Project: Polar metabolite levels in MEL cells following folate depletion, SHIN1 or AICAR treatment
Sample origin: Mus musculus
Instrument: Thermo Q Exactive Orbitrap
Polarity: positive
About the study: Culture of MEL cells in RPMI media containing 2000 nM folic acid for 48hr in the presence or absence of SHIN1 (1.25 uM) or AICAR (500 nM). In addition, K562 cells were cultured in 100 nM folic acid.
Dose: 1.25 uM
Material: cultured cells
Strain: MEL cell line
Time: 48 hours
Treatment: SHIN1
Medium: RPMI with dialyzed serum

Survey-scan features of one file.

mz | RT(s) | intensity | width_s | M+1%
185.056 | 139 | 3.0e6 | 13 | -
259.022 | 139 | 1.8e6 | 9 | 10
203.055 | 141 | 8.5e7 | 13 | 9
238.092 | 141 | 3.6e7 | 13 | 9
243.048 | 141 | 1.4e7 | 10 | 9
143.034 | 141 | 8.0e6 | 13 | 7
175.060 | 141 | 6.0e6 | 13 | 7
185.092 | 144 | 8.0e6 | 13 | 10
195.123 | 145 | 1.5e7 | 16 | 8
278.087 | 145 | 2.8e6 | 26 | -
814.688 | 145 | 2.3e6 | 72 | -
147.074 | 145 | 2.3e6 | 13 | -
117.055 | 145 | 1.9e6 | 29 | -
215.067 | 146 | 3.2e6 | 15 | 8
114.092 | 148 | 3.5e6 | 10 | -
145.050 | 148 | 3.4e6 | 17 | -
148.077 | 149 | 7.3e6 | 12 | -
199.072 | 151 | 3.1e7 | 13 | 9
141.066 | 151 | 8.9e6 | 12 | 6
221.054 | 151 | 2.2e6 | 13 | -
155.045 | 152 | 8.3e6 | 12 | 6
104.071 | 152 | 7.9e6 | 13 | 4
813.685 | 152 | 4.5e6 | 72 | -
204.051 | 152 | 3.7e6 | 15 | -
167.082 | 152 | 2.7e6 | 12 | 9
242.066 | 152 | 2.5e6 | 25 | -
228.123 | 152 | 2.2e6 | 17 | 11
332.331 | 154 | 6.2e6 | 32 | -
127.087 | 154 | 4.6e6 | 12 | 7
181.026 | 154 | 4.5e6 | 10 | 6
125.071 | 154 | 3.4e6 | 16 | -
220.082 | 155 | 1.2e7 | 13 | 9
246.097 | 157 | 4.5e6 | 17 | 12
86.097 | 158 | 2.5e6 | 26 | -
273.072 | 158 | 1.9e6 | 32 | -
249.061 | 160 | 2.3e6 | 13 | -
266.087 | 161 | 3.2e6 | 19 | 9
234.061 | 161 | 2.9e6 | 17 | -
222.040 | 161 | 2.0e6 | 17 | 11
127.050 | 162 | 1.2e8 | 12 | 6
95.024 | 162 | 1.1e7 | 10 | 4
113.035 | 162 | 5.1e6 | 10 | -
104.034 | 162 | 3.6e6 | 9 | -
228.087 | 162 | 2.0e6 | 27 | -
151.097 | 164 | 8.7e6 | 14 | 7
162.076 | 164 | 4.3e6 | 14 | 7
155.118 | 164 | 3.0e6 | 14 | 9
168.123 | 164 | 2.5e6 | 13 | -
257.077 | 164 | 2.3e6 | 16 | -
396.114 | 164 | 2.2e6 | 18 | 17
170.045 | 165 | 3.2e7 | 20 | 8
189.087 | 165 | 2.8e6 | 12 | 8
130.086 | 165 | 1.7e6 | 20 | -
171.077 | 167 | 7.4e6 | 14 | -
260.077 | 167 | 4.3e6 | 33 | -
110.024 | 167 | 3.5e6 | 22 | 9
231.048 | 167 | 1.8e6 | 17 | -
146.045 | 168 | 4.0e6 | 10 | -
191.055 | 168 | 2.5e6 | 16 | -
194.081 | 170 | 1.1e7 | 29 | 11
254.087 | 170 | 3.7e6 | 10 | 9
188.056 | 171 | 2.6e7 | 19 | 7
219.050 | 171 | 3.2e6 | 10 | 10
229.082 | 171 | 3.0e6 | 20 | 12
202.180 | 171 | 1.8e6 | 20 | 13
298.097 | 171 | 2.2e6 | 16 | 13
206.066 | 173 | 9.9e6 | 13 | 7
225.087 | 173 | 6.6e6 | 14 | 19
228.048 | 173 | 5.3e6 | 19 | 9
169.097 | 173 | 4.3e6 | 14 | 10
250.092 | 173 | 4.1e6 | 14 | 11
145.061 | 173 | 1.7e6 | 10 | -
266.104 | 175 | 4.1e6 | 7 | 9
222.061 | 175 | 3.5e6 | 23 | 8
137.071 | 178 | 2.8e6 | 17 | 8
83.061 | 180 | 5.5e6 | 10 | 5
296.098 | 180 | 4.9e6 | 20 | -
204.051 | 180 | 2.9e6 | 16 | 9
156.085 | 180 | 2.6e6 | 16 | -
155.082 | 183 | 3.1e7 | 17 | -
224.077 | 183 | 9.7e6 | 11 | 8
79.021 | 183 | 9.4e6 | 10 | 3
438.105 | 184 | 1.3e7 | 10 | 17
157.061 | 184 | 7.9e6 | 19 | 8
134.081 | 184 | 5.1e6 | 17 | -
191.067 | 184 | 4.8e6 | 16 | -
510.127 | 184 | 4.1e6 | 7 | 22
139.050 | 184 | 3.7e6 | 13 | 7
159.040 | 184 | 3.7e6 | 16 | -
437.109 | 184 | 3.2e6 | 10 | -
328.050 | 184 | 3.1e6 | 13 | 9
455.132 | 184 | 2.8e6 | 10 | 16
443.061 | 184 | 2.7e6 | 10 | 14
264.108 | 184 | 2.1e6 | 23 | -
123.055 | 185 | 2.3e7 | 10 | 7
141.102 | 185 | 8.6e6 | 9 | 7
102.055 | 185 | 5.3e6 | 6 | -
540.138 | 187 | 1.9e6 | 9 | 19
90.055 | 188 | 3.9e7 | 11 | 3
176.056 | 190 | 4.3e6 | 32 | -
